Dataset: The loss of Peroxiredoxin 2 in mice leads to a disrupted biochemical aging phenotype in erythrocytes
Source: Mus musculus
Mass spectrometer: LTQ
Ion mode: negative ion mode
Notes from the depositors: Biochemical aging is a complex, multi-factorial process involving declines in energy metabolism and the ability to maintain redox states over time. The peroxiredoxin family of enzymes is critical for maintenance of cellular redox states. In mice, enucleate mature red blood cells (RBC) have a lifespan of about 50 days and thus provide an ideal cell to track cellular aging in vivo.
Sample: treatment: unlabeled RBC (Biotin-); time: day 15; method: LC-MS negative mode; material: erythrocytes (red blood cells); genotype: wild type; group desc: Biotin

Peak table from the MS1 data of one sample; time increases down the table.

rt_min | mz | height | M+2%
3.07 | 156.2 | 1.7e3 | -
3.07 | 440.5 | 1.4e3 | -
3.08 | 228.2 | 6.8e3 | -
3.09 | 250.8 | 4.4e3 | -
3.09 | 385.2 | 3.5e3 | -
3.09 | 332.7 | 1.5e3 | -
3.09 | 381.3 | 1.5e3 | -
3.09 | 310.1 | 1.3e3 | -
3.10 | 400.7 | 3.1e3 | -
3.10 | 372.6 | 2.3e3 | -
3.10 | 313.1 | 1.8e3 | -
3.10 | 266.4 | 1.8e3 | -
3.11 | 412.0 | 1.6e3 | -
3.11 | 354.9 | 1.5e3 | -
3.12 | 267.6 | 2.1e3 | -
3.12 | 337.9 | 1.4e3 | -
3.13 | 462.2 | 1.4e4 | 13
3.13 | 303.6 | 1.1e4 | -
3.13 | 287.7 | 1.0e4 | -
3.13 | 509.0 | 9.9e3 | -
3.13 | 325.9 | 5.5e3 | -
3.13 | 327.9 | 5.1e3 | -
3.13 | 326.9 | 2.4e3 | -
3.13 | 274.3 | 1.6e3 | -
3.13 | 307.2 | 1.6e3 | -
3.13 | 592.4 | 1.5e3 | -
3.13 | 305.6 | 1.1e4 | -
3.13 | 289.8 | 7.2e3 | -
3.13 | 304.8 | 6.3e3 | -
3.13 | 303.1 | 6.1e3 | -
3.13 | 278.1 | 4.6e3 | -
3.13 | 280.0 | 4.6e3 | -
3.13 | 511.0 | 3.5e3 | -
3.13 | 773.8 | 1.9e3 | -
3.13 | 339.1 | 1.7e3 | -
3.13 | 314.5 | 1.7e3 | -
3.13 | 273.0 | 1.3e3 | -
3.14 | 647.4 | 8.0e3 | -
3.14 | 484.0 | 1.9e3 | -
3.14 | 339.6 | 1.5e3 | -
